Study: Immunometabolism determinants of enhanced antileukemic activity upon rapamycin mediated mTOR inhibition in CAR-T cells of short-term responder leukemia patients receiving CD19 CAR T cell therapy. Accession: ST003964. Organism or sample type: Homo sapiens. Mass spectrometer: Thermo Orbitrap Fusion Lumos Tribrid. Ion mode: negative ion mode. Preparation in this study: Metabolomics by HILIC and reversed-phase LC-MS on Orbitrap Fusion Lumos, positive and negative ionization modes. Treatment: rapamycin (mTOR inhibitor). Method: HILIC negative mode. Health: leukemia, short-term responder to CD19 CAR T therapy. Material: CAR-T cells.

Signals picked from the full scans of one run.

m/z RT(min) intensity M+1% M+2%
336.950 13.53 4.6e4 - -
115.040 13.54 2.5e5 - -
254.949 13.54 4.7e4 - -
96.973 13.54 4.6e4 - -
256.961 13.54 4.4e4 - -
94.981 13.55 1.7e5 - -
238.981 13.55 1.2e5 17 -
161.046 13.56 1.1e5 - -
121.029 13.59 2.2e5 - -
101.024 13.59 2.1e5 - -
121.044 13.59 1.3e5 - -
131.035 13.59 1.1e5 - -
154.947 13.61 1.3e5 - -
96.973 13.61 4.8e4 - -
132.868 13.64 2.6e5 - -
94.981 13.64 1.6e5 - -
96.976 13.65 1.2e5 - -
130.957 13.68 5.1e4 - -
121.030 13.70 2.1e5 - -
121.030 13.75 2.1e5 - -
308.887 13.75 6.9e4 - -
101.024 13.76 2.3e5 - -
129.056 13.76 1.8e5 - -
131.035 13.77 1.1e5 - -
117.019 13.78 3.8e5 - -
72.993 13.78 1.4e5 - -
240.871 13.79 9.4e4 - -
101.024 13.81 2.1e5 - -
243.931 13.82 7.4e4 20 -
132.868 13.84 2.5e5 - -
96.976 13.85 1.1e5 - -
145.051 13.85 7.4e4 - -
210.910 13.87 3.3e5 - -
87.009 13.87 1.7e5 - -
101.024 13.90 2.3e5 - -
133.014 13.90 2.2e5 - -
94.981 13.90 1.5e5 - -
242.873 13.91 4.1e4 - -
132.868 13.92 2.3e5 - -
374.917 13.93 5.9e4 - -
